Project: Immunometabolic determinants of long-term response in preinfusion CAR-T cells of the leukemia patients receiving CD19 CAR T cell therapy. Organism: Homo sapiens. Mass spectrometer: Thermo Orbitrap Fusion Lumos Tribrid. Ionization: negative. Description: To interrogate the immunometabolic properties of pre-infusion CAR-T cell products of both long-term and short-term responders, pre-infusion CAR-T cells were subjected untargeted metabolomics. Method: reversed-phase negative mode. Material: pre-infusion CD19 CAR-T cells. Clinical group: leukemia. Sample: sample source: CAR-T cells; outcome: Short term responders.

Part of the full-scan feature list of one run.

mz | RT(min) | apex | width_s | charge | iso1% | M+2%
289.968 | 2.02 | 1.3e5 | 10 | - | - | -
400.020 | 2.02 | 1.2e5 | 7 | - | - | -
499.929 | 2.02 | 1.1e5 | 7 | 1 | 23 | 28
594.898 | 2.02 | 9.8e4 | 7 | 1 | 28 | -
541.987 | 2.02 | 9.5e4 | 7 | - | - | -
565.917 | 2.02 | 9.3e4 | 8 | - | - | -
469.000 | 2.02 | 9.1e4 | 7 | - | - | -
204.974 | 2.02 | 8.5e4 | 10 | - | - | -
372.439 | 2.02 | 8.0e4 | 7 | 2 | 53 | -
563.968 | 2.02 | 8.0e4 | 7 | - | - | -
315.005 | 2.02 | 7.8e4 | 9 | - | - | -
151.964 | 2.02 | 7.6e4 | 10 | - | - | -
207.953 | 2.02 | 7.3e4 | 6 | - | - | -
186.986 | 2.02 | 7.1e4 | 7 | - | - | -
133.045 | 2.02 | 7.0e4 | 3 | - | - | -
248.965 | 2.02 | 6.6e4 | 9 | - | - | -
149.993 | 2.02 | 6.4e4 | 10 | - | - | -
631.114 | 2.02 | 5.6e4 | 5 | - | - | -
266.034 | 2.02 | 5.4e4 | 7 | - | - | -
640.062 | 2.02 | 5.2e4 | 3 | - | - | -
291.967 | 2.03 | 2.9e5 | 10 | - | - | -
470.465 | 2.03 | 1.5e5 | 6 | 2 | 50 | -
151.056 | 2.03 | 1.4e5 | 7 | - | - | -
412.074 | 2.03 | 9.1e4 | 6 | - | - | -
187.973 | 2.03 | 8.8e4 | 8 | - | - | -
714.956 | 2.03 | 8.6e4 | 7 | 1 | 55 | 23
463.996 | 2.03 | 6.1e4 | 7 | - | - | -
337.986 | 2.03 | 5.4e4 | 6 | - | - | -
337.952 | 2.03 | 5.2e4 | 8 | - | - | -
284.942 | 2.03 | 5.1e4 | 8 | - | - | -
134.895 | 2.04 | 4.1e5 | 10 | - | - | -
285.015 | 2.04 | 1.4e5 | 10 | - | - | -
103.921 | 2.04 | 1.0e5 | 11 | - | - | -
133.998 | 2.04 | 9.0e4 | 9 | - | - | -
481.456 | 2.04 | 6.3e4 | 7 | 2 | 86 | -
387.875 | 2.04 | 6.1e4 | 12 | - | - | -
422.002 | 2.04 | 5.7e4 | 7 | - | - | -
115.921 | 2.05 | 3.5e5 | 60 | 1 | 14 | -
461.967 | 2.05 | 1.2e5 | 7 | 1 | 21 | -
202.109 | 2.05 | 9.2e4 | 7 | - | - | -
221.977 | 2.05 | 5.5e4 | 9 | - | - | -
202.031 | 2.05 | 5.4e4 | 5 | - | - | -
596.847 | 2.05 | 5.2e4 | 9 | 1 | 38 | -
111.009 | 2.06 | 2.2e5 | 7 | - | - | -
409.055 | 2.06 | 1.8e5 | 6 | 1 | 15 | -
492.896 | 2.06 | 7.8e4 | 7 | - | - | -
451.985 | 2.06 | 5.6e4 | 4 | - | - | -
178.294 | 2.06 | 5.4e4 | 6 | - | - | -
161.993 | 2.07 | 1.3e5 | 9 | - | - | -
277.968 | 2.07 | 1.2e5 | 8 | - | - | -
239.944 | 2.07 | 1.1e5 | 10 | - | - | -
202.058 | 2.08 | 3.4e5 | 7 | - | - | -
195.037 | 2.08 | 2.5e5 | 7 | - | - | -
202.473 | 2.08 | 1.6e5 | 12 | - | - | -
202.102 | 2.08 | 1.6e5 | 5 | - | - | -
263.033 | 2.08 | 1.3e5 | 8 | - | - | -
202.048 | 2.08 | 1.1e5 | 8 | - | - | -
467.996 | 2.08 | 6.0e4 | 8 | - | - | -
178.292 | 2.08 | 5.8e4 | 4 | - | - | -
106.944 | 2.08 | 5.2e4 | 16 | - | - | -
265.967 | 2.09 | 1.7e5 | 9 | - | - | -
292.956 | 2.09 | 1.4e5 | 10 | - | - | -
202.106 | 2.09 | 8.2e4 | 6 | - | - | -
184.955 | 2.09 | 7.9e4 | 8 | - | - | -
195.062 | 2.09 | 6.9e4 | 6 | - | - | -
202.118 | 2.09 | 5.8e4 | 5 | - | - | -
201.682 | 2.10 | 1.5e5 | 9 | - | - | -
127.015 | 2.10 | 1.3e5 | 134 | - | - | -
131.035 | 2.11 | 9.2e4 | 107 | - | - | -
155.866 | 2.11 | 8.1e4 | 6 | - | - | -
279.908 | 2.11 | 7.2e4 | 9 | - | - | -
199.943 | 2.11 | 6.7e4 | 8 | - | - | -
202.052 | 2.13 | 8.8e4 | 5 | - | - | -
129.937 | 2.14 | 1.2e5 | 4 | - | - | -
257.820 | 2.14 | 1.1e5 | 6 | - | - | -
153.869 | 2.14 | 1.1e5 | 7 | - | - | -
255.823 | 2.14 | 9.5e4 | 6 | - | - | -
160.842 | 2.15 | 1.7e5 | 32 | - | - | -
118.927 | 2.15 | 1.7e5 | 16 | - | - | -
199.806 | 2.16 | 4.2e5 | 31 | - | - | -
202.058 | 2.16 | 1.9e5 | 6 | - | - | -
119.908 | 2.17 | 1.0e5 | 34 | - | - | -
125.873 | 2.18 | 3.2e5 | 4 | - | - | -
114.934 | 2.19 | 2.5e5 | 17 | - | - | -
241.892 | 2.19 | 1.7e5 | 33 | - | - | -
163.898 | 2.19 | 1.1e5 | 34 | - | - | -
129.936 | 2.20 | 1.5e5 | 30 | 1 | 10 | -
162.839 | 2.20 | 1.4e5 | 33 | - | - | -
219.846 | 2.20 | 7.6e4 | 33 | - | - | -
127.870 | 2.21 | 2.3e5 | 9 | - | - | -
112.999 | 2.21 | 2.2e5 | 33 | - | - | -
342.825 | 2.21 | 8.4e4 | 31 | - | - | -
136.910 | 2.21 | 6.1e4 | 32 | - | - | -
161.850 | 2.22 | 9.8e4 | 31 | - | - | -
116.933 | 2.23 | 6.6e4 | 16 | - | - | -
251.822 | 2.29 | 5.9e4 | 31 | - | - | -
261.851 | 2.30 | 2.7e5 | 33 | - | - | -
227.894 | 2.30 | 2.2e5 | 31 | - | - | -
197.903 | 2.30 | 2.0e5 | 31 | - | - | -
159.860 | 2.30 | 1.5e5 | 31 | - | - | -
180.900 | 2.30 | 1.0e5 | 32 | - | - | -
163.847 | 2.30 | 8.9e4 | 31 | - | - | -
329.839 | 2.30 | 5.9e4 | 31 | - | - | -
116.933 | 2.30 | 5.5e4 | 13 | - | - | -
209.834 | 2.30 | 2.7e5 | 31 | - | - | -
187.874 | 2.30 | 7.2e4 | 31 | - | - | -
189.871 | 2.30 | 5.4e4 | 31 | - | - | -
201.686 | 2.31 | 7.1e4 | 11 | - | - | -
135.902 | 2.33 | 2.0e5 | 31 | - | - | -
125.873 | 2.34 | 3.7e5 | 15 | - | - | -
157.863 | 2.34 | 2.6e5 | 31 | - | - | -
540.054 | 2.34 | 1.0e5 | 6 | 1 | 21 | -
199.900 | 2.34 | 6.9e4 | 31 | - | - | -
151.026 | 2.34 | 5.9e4 | 5 | - | - | -
179.936 | 2.35 | 6.5e4 | 33 | - | - | -
146.924 | 2.36 | 9.0e4 | 56 | - | - | -
201.681 | 2.36 | 5.9e4 | 3 | - | - | -
137.036 | 2.37 | 3.0e5 | 6 | 1 | 6 | -
173.926 | 2.38 | 1.8e5 | 34 | - | - | -
262.929 | 2.39 | 6.6e4 | 6 | - | - | -
288.877 | 2.39 | 6.5e4 | 6 | - | - | -
118.927 | 2.40 | 1.5e5 | 4 | - | - | -
272.958 | 2.40 | 1.4e5 | 6 | - | - | -
196.023 | 2.40 | 1.3e5 | 6 | - | - | -
290.874 | 2.40 | 5.8e4 | 6 | - | - | -
252.900 | 2.40 | 5.7e4 | 6 | - | - | -
227.960 | 2.41 | 8.6e4 | 6 | - | - | -
389.885 | 2.41 | 5.3e4 | 6 | - | - | -
202.061 | 2.42 | 1.7e5 | 5 | - | - | -
137.899 | 2.46 | 6.8e4 | 31 | - | - | -
102.949 | 2.47 | 7.4e4 | 34 | - | - | -
160.062 | 2.48 | 5.2e4 | 6 | - | - | -
100.934 | 2.48 | 1.1e5 | 13 | - | - | -
101.941 | 2.48 | 6.8e4 | 33 | - | - | -
118.927 | 2.49 | 1.5e5 | 6 | - | - | -
488.829 | 2.50 | 6.1e4 | 29 | - | - | -
202.472 | 2.50 | 5.4e4 | 5 | - | - | -
236.929 | 2.52 | 1.1e5 | 32 | - | - | -
352.854 | 2.53 | 3.9e5 | 31 | 1 | 9 | -
125.873 | 2.53 | 3.4e5 | 12 | - | - | -
233.931 | 2.53 | 1.7e5 | 32 | - | - | -
378.779 | 2.53 | 6.1e4 | 30 | - | - | -
174.956 | 2.54 | 2.1e5 | 34 | - | - | -
420.841 | 2.54 | 1.7e5 | 30 | - | - | -
229.874 | 2.54 | 6.9e4 | 31 | - | - | -
307.856 | 2.55 | 1.8e5 | 31 | 1 | 6 | 49
239.903 | 2.56 | 1.3e5 | 32 | - | - | -
202.048 | 2.56 | 5.7e4 | 9 | - | - | -
201.682 | 2.57 | 5.3e4 | 2 | - | - | -
146.939 | 2.58 | 3.5e5 | 34 | - | - | -
198.938 | 2.59 | 1.4e5 | 36 | - | - | -
219.863 | 2.59 | 8.2e4 | 30 | - | - | -
205.935 | 2.59 | 6.1e4 | 33 | - | - | -
118.927 | 2.60 | 1.3e5 | 3 | - | - | -
285.909 | 2.60 | 6.7e4 | 32 | - | - | -
252.916 | 2.61 | 5.9e4 | 31 | - | - | -
202.058 | 2.65 | 1.2e5 | 6 | - | - | -
450.882 | 2.66 | 6.6e4 | 2 | - | - | -
123.049 | 2.67 | 1.3e5 | 2 | - | - | -
189.032 | 2.68 | 2.5e5 | 9 | - | - | -
237.972 | 2.68 | 1.8e5 | 9 | - | - | -
263.972 | 2.68 | 8.2e4 | 9 | - | - | -
257.935 | 2.68 | 8.2e4 | 10 | - | - | -
179.003 | 2.68 | 7.8e4 | 10 | - | - | -
116.933 | 2.68 | 5.3e4 | 14 | - | - | -
201.686 | 2.68 | 9.1e4 | 9 | - | - | -
222.969 | 2.68 | 8.6e4 | 8 | - | - | -
218.974 | 2.68 | 5.7e4 | 8 | - | - | -
285.880 | 2.69 | 4.1e5 | 6 | 1 | 6 | 12
202.090 | 2.69 | 3.2e5 | 11 | - | - | -
291.892 | 2.69 | 2.7e5 | 8 | - | - | -
260.962 | 2.69 | 2.5e5 | 7 | 1 | 10 | -
210.940 | 2.69 | 2.2e5 | 8 | - | - | -
353.966 | 2.69 | 1.2e5 | 6 | - | - | -
309.042 | 2.69 | 1.1e5 | 6 | - | - | -
153.869 | 2.69 | 8.5e4 | 9 | - | - | -
206.021 | 2.69 | 8.4e4 | 9 | - | - | -
279.891 | 2.69 | 8.1e4 | 6 | - | - | -
305.023 | 2.69 | 7.8e4 | 5 | - | - | -
415.967 | 2.69 | 7.7e4 | 6 | - | - | -
539.966 | 2.69 | 5.4e4 | 6 | - | - | -
212.937 | 2.69 | 5.3e4 | 8 | - | - | -
318.997 | 2.70 | 2.8e5 | 6 | 1 | 11 | 50
294.012 | 2.70 | 2.6e5 | 6 | - | - | -
331.984 | 2.70 | 2.5e5 | 6 | 1 | 12 | 31
471.979 | 2.70 | 1.8e5 | 5 | 1 | 18 | 54
241.941 | 2.70 | 1.7e5 | 6 | - | - | -
615.005 | 2.70 | 1.7e5 | 5 | 1 | 40 | 8
202.099 | 2.70 | 1.6e5 | 4 | - | - | -
271.933 | 2.70 | 1.3e5 | 8 | - | - | -
301.011 | 2.70 | 1.2e5 | 5 | - | - | -
808.313 | 2.70 | 1.1e5 | 12 | - | - | -
363.995 | 2.70 | 1.1e5 | 8 | - | - | -
228.977 | 2.70 | 8.0e4 | 8 | - | - | -
396.940 | 2.70 | 7.7e4 | 5 | - | - | -
202.475 | 2.70 | 7.5e4 | 25 | - | - | -
499.064 | 2.70 | 7.4e4 | 5 | 1 | 27 | -
243.914 | 2.70 | 6.8e4 | 8 | - | - | -
261.972 | 2.70 | 6.2e4 | 7 | - | - | -
201.999 | 2.70 | 6.1e4 | 15 | - | - | -
202.047 | 2.70 | 5.6e4 | 11 | - | - | -
295.020 | 2.70 | 5.4e4 | 5 | - | - | -
202.106 | 2.70 | 5.2e4 | 5 | - | - | -
593.023 | 2.71 | 1.3e5 | 4 | 1 | 19 | -
281.043 | 2.71 | 1.3e5 | 5 | - | - | -
241.003 | 2.71 | 1.2e5 | 7 | - | - | -
409.112 | 2.71 | 7.7e4 | 5 | - | - | -
303.025 | 2.71 | 7.5e4 | 6 | - | - | -
281.052 | 2.71 | 7.2e4 | 4 | - | - | -
421.068 | 2.71 | 7.1e4 | 4 | - | - | -
403.095 | 2.71 | 6.6e4 | 5 | - | - | -
219.021 | 2.71 | 6.6e4 | 6 | - | - | -
204.966 | 2.71 | 5.3e4 | 7 | - | - | -
287.060 | 2.72 | 3.3e5 | 6 | - | - | -
462.023 | 2.72 | 3.1e5 | 6 | 1 | 26 | -
202.061 | 2.72 | 2.2e5 | 10 | - | - | -
516.976 | 2.72 | 1.2e5 | 5 | - | - | -
298.012 | 2.72 | 6.7e4 | 5 | - | - | -
463.920 | 2.72 | 6.5e4 | 6 | - | - | -
295.001 | 2.73 | 1.9e5 | 5 | - | - | -
117.019 | 2.73 | 1.6e5 | 105 | - | - | -
176.979 | 2.73 | 1.5e5 | 9 | - | - | -
412.935 | 2.73 | 1.2e5 | 8 | 1 | 15 | -
221.970 | 2.73 | 7.5e4 | 6 | - | - | -
322.993 | 2.73 | 5.7e4 | 6 | - | - | -
441.938 | 2.73 | 5.2e4 | 7 | - | - | -
112.999 | 2.74 | 2.0e5 | 5 | - | - | -
264.072 | 2.74 | 1.1e5 | 5 | - | - | -
121.052 | 2.74 | 8.9e4 | 6 | - | - | -
204.996 | 2.74 | 7.9e4 | 9 | - | - | -
201.682 | 2.74 | 6.9e4 | 22 | - | - | -
143.026 | 2.74 | 6.1e4 | 9 | - | - | -
119.032 | 2.75 | 1.6e5 | 5 | - | - | -
116.933 | 2.75 | 5.5e4 | 9 | - | - | -
257.819 | 2.76 | 7.8e4 | 10 | - | - | -
264.960 | 2.76 | 5.7e4 | 7 | - | - | -
211.014 | 2.77 | 9.2e4 | 5 | - | - | -
202.052 | 2.77 | 6.3e4 | 7 | - | - | -
291.983 | 2.77 | 6.2e4 | 4 | - | - | -
315.949 | 2.77 | 5.9e4 | 10 | - | - | -
117.019 | 2.78 | 3.7e5 | 5 | 1 | 16 | -
255.938 | 2.78 | 2.4e5 | 10 | 1 | 6 | -
382.895 | 2.78 | 1.5e5 | 5 | 1 | 9 | -
255.822 | 2.78 | 8.4e4 | 10 | - | - | -
450.882 | 2.78 | 6.5e4 | 4 | - | - | -
261.942 | 2.79 | 5.7e4 | 4 | - | - | -
243.062 | 2.84 | 1.2e5 | 5 | - | - | -
163.898 | 2.84 | 7.4e4 | 55 | - | - | -
125.873 | 2.85 | 2.8e5 | 5 | - | - | -
261.851 | 2.85 | 1.9e5 | 28 | - | - | -
135.902 | 2.85 | 1.7e5 | 71 | - | - | -
129.936 | 2.85 | 1.3e5 | 9 | - | - | -
114.934 | 2.86 | 1.8e5 | 6 | - | - | -
227.894 | 2.86 | 1.7e5 | 71 | - | - | -
144.924 | 2.86 | 1.7e5 | 61 | - | - | -
197.903 | 2.86 | 1.6e5 | 70 | - | - | -
241.892 | 2.86 | 1.2e5 | 55 | - | - | -
202.057 | 2.86 | 1.1e5 | 17 | - | - | -
192.929 | 2.86 | 9.0e4 | 70 | - | - | -
119.908 | 2.86 | 7.6e4 | 67 | - | - | -
146.924 | 2.86 | 7.0e4 | 72 | - | - | -
309.857 | 2.86 | 6.8e4 | 28 | - | - | -
173.926 | 2.87 | 1.5e5 | 81 | - | - | -
122.894 | 2.87 | 5.7e4 | 26 | - | - | -
209.833 | 2.89 | 1.9e5 | 26 | - | - | -
219.863 | 2.89 | 6.7e4 | 25 | - | - | -
125.873 | 2.90 | 2.7e5 | 5 | 1 | 3 | 66
159.860 | 2.91 | 1.1e5 | 26 | - | - | -
179.936 | 2.91 | 6.1e4 | 71 | - | - | -
199.900 | 2.91 | 5.8e4 | 67 | - | - | -
352.854 | 2.91 | 3.2e5 | 71 | 1 | 9 | -
146.939 | 2.92 | 3.5e5 | 85 | - | - | -
202.090 | 2.92 | 1.8e5 | 6 | - | - | -
233.931 | 2.92 | 1.5e5 | 85 | - | - | -
285.909 | 2.92 | 6.4e4 | 84 | - | - | -
342.825 | 2.92 | 5.5e4 | 25 | - | - | -
217.866 | 2.94 | 3.9e5 | 27 | - | - | -
129.936 | 2.94 | 1.2e5 | 2 | - | - | -
163.847 | 2.94 | 6.7e4 | 25 | - | - | -
239.903 | 2.95 | 1.3e5 | 83 | - | - | -
236.929 | 2.95 | 1.0e5 | 84 | - | - | -
320.062 | 2.97 | 2.8e5 | 7 | 1 | 11 | -
420.841 | 2.97 | 1.4e5 | 26 | 1 | 12 | -
202.473 | 2.97 | 7.2e4 | 22 | - | - | -
161.850 | 2.97 | 6.3e4 | 26 | - | - | -
202.049 | 2.97 | 5.9e4 | 6 | - | - | -
302.052 | 2.98 | 2.0e5 | 7 | 1 | 13 | -
307.856 | 2.98 | 1.6e5 | 72 | - | - | -
342.044 | 2.98 | 6.9e4 | 7 | - | - | -
252.916 | 2.98 | 5.9e4 | 71 | - | - | -
240.051 | 2.98 | 5.6e4 | 7 | - | - | -
112.999 | 3.02 | 2.2e5 | 25 | - | - | -
114.934 | 3.02 | 1.5e5 | 4 | - | - | -
129.936 | 3.04 | 1.2e5 | 14 | - | - | -
488.829 | 3.04 | 5.7e4 | 24 | - | - | -
157.863 | 3.07 | 1.8e5 | 26 | - | - | -
114.934 | 3.07 | 1.5e5 | 5 | - | - | -
101.941 | 3.08 | 6.3e4 | 84 | - | - | -
276.018 | 3.10 | 6.3e4 | 5 | - | - | -
130.051 | 3.12 | 6.5e4 | 7 | - | - | -
102.949 | 3.14 | 6.9e4 | 84 | - | - | -
114.934 | 3.15 | 1.5e5 | 49 | - | - | -
121.045 | 3.16 | 2.0e5 | 8 | - | - | -
202.061 | 3.18 | 2.4e5 | 8 | - | - | -
202.099 | 3.18 | 1.1e5 | 3 | - | - | -
202.475 | 3.18 | 8.4e4 | 10 | - | - | -
201.682 | 3.18 | 6.2e4 | 6 | - | - | -
202.052 | 3.18 | 5.9e4 | 3 | - | - | -
112.999 | 3.19 | 1.9e5 | 3 | - | - | -
219.846 | 3.21 | 7.3e4 | 84 | - | - | -
202.058 | 3.22 | 1.8e5 | 2 | - | - | -
202.090 | 3.23 | 2.6e5 | 12 | - | - | -
124.077 | 3.23 | 1.7e5 | 4 | - | - | -
244.036 | 3.23 | 1.3e5 | 7 | 1 | 9 | 33
275.973 | 3.23 | 9.3e4 | 7 | - | - | -
447.928 | 3.23 | 8.6e4 | 8 | - | - | -
284.054 | 3.23 | 6.4e4 | 7 | - | - | -
306.036 | 3.23 | 6.1e4 | 7 | - | - | -
320.971 | 3.24 | 3.6e5 | 8 | 1 | 10 | 30
142.088 | 3.24 | 2.9e5 | 7 | 1 | 8 | -
395.144 | 3.24 | 2.8e5 | 5 | 1 | 18 | -
346.919 | 3.24 | 2.5e5 | 6 | 1 | 9 | 88
373.162 | 3.24 | 1.1e5 | 5 | 1 | 19 | -
201.685 | 3.24 | 8.8e4 | 14 | - | - | -
271.055 | 3.24 | 7.4e4 | 7 | - | - | -
398.987 | 3.24 | 7.0e4 | 8 | - | - | -
329.005 | 3.24 | 6.9e4 | 8 | - | - | -
350.913 | 3.24 | 6.8e4 | 5 | - | - | -
325.995 | 3.24 | 5.9e4 | 7 | - | - | -
168.067 | 3.25 | 1.7e5 | 7 | 1 | 11 | -
356.925 | 3.25 | 8.5e4 | 8 | - | - | -
462.050 | 3.25 | 8.4e4 | 4 | 1 | 26 | 32
129.937 | 3.26 | 1.1e5 | 19 | - | - | -
380.982 | 3.26 | 7.5e4 | 8 | 1 | 17 | -
269.000 | 3.26 | 5.2e4 | 6 | - | - | -
353.990 | 3.26 | 5.1e4 | 8 | - | - | -
202.056 | 3.27 | 1.2e5 | 4 | - | - | -
186.068 | 3.27 | 1.0e5 | 6 | - | - | -
186.070 | 3.27 | 6.6e4 | 5 | - | - | -
202.473 | 3.32 | 6.1e4 | 6 | - | - | -
125.873 | 3.33 | 2.2e5 | 2 | - | - | -
123.947 | 3.35 | 1.2e5 | 9 | - | - | -
111.020 | 3.35 | 9.6e4 | 17 | - | - | -
118.927 | 3.35 | 8.6e4 | 16 | - | - | -
276.018 | 3.37 | 7.8e4 | 6 | - | - | -
180.900 | 3.38 | 7.9e4 | 71 | - | - | -
125.873 | 3.41 | 2.3e5 | 6 | - | - | -
123.947 | 3.42 | 1.1e5 | 24 | - | - | -
125.873 | 3.49 | 2.1e5 | 10 | - | - | -
257.914 | 3.50 | 5.2e4 | 83 | - | - | -
655.109 | 3.52 | 5.6e4 | 7 | 1 | 33 | -
633.127 | 3.54 | 2.5e5 | 7 | 1 | 27 | 11
129.936 | 3.54 | 9.8e4 | 3 | - | - | -
664.057 | 3.55 | 1.6e5 | 7 | 1 | 61 | 15
229.874 | 3.55 | 7.1e4 | 82 | - | - | -
202.058 | 3.58 | 1.0e5 | 6 | - | - | -
111.020 | 3.58 | 9.8e4 | 48 | - | - | -
129.937 | 3.58 | 9.0e4 | 36 | - | - | -
231.932 | 3.60 | 1.0e5 | 95 | - | - | -
118.927 | 3.60 | 7.1e4 | 5 | - | - | -
202.055 | 3.61 | 7.0e4 | 7 | - | - | -
321.050 | 3.62 | 3.2e5 | 7 | 1 | 14 | 3
121.045 | 3.65 | 1.3e5 | 4 | - | - | -
235.944 | 3.66 | 1.2e5 | 5 | - | - | -
281.950 | 3.66 | 9.3e4 | 5 | - | - | -
225.916 | 3.66 | 7.8e4 | 5 | - | - | -
253.955 | 3.66 | 6.0e4 | 5 | - | - | -
271.921 | 3.66 | 5.9e4 | 5 | - | - | -
215.887 | 3.67 | 5.3e4 | 6 | - | - | -
118.927 | 3.69 | 6.4e4 | 3 | - | - | -
161.046 | 3.71 | 1.2e5 | 96 | 1 | 8 | -
125.873 | 3.80 | 2.2e5 | 8 | - | - | -
198.938 | 3.80 | 2.0e5 | 84 | - | - | -
125.873 | 3.84 | 2.2e5 | 5 | - | - | -
117.019 | 3.84 | 1.1e5 | 6 | - | - | -
125.873 | 3.93 | 2.3e5 | 3 | - | - | -
160.842 | 3.93 | 1.3e5 | 71 | - | - | -
162.839 | 3.93 | 1.2e5 | 72 | - | - | -
202.090 | 3.96 | 2.0e5 | 5 | - | - | -
117.019 | 3.96 | 1.3e5 | 3 | - | - | -
131.035 | 3.96 | 1.1e5 | 13 | - | - | -
202.472 | 3.96 | 8.4e4 | 3 | - | - | -
665.184 | 3.97 | 4.2e5 | 3 | 1 | 24 | 6
202.093 | 3.97 | 3.1e5 | 5 | - | - | -
135.031 | 3.97 | 2.7e5 | 3 | - | - | -
601.248 | 3.97 | 2.2e5 | 3 | 1 | 25 | -
994.314 | 3.97 | 2.2e5 | 3 | 2 | 86 | -
282.085 | 3.97 | 2.1e5 | 3 | 1 | 11 | -
202.096 | 3.97 | 1.9e5 | 6 | - | - | -
535.155 | 3.97 | 1.3e5 | 2 | - | - | -
128.035 | 3.97 | 1.2e5 | 94 | - | - | -
391.939 | 3.97 | 1.1e5 | 3 | - | - | -
268.071 | 3.97 | 9.4e4 | 3 | - | - | -
557.137 | 3.97 | 9.1e4 | 2 | - | - | -
751.235 | 3.97 | 8.5e4 | 3 | 2 | 78 | -
325.033 | 3.97 | 7.2e4 | 3 | - | - | -
364.119 | 3.97 | 6.6e4 | 3 | - | - | -
330.070 | 3.97 | 5.5e4 | 2 | - | - | -
403.049 | 3.97 | 5.4e4 | 3 | - | - | -
112.999 | 3.98 | 2.4e5 | 76 | - | - | -
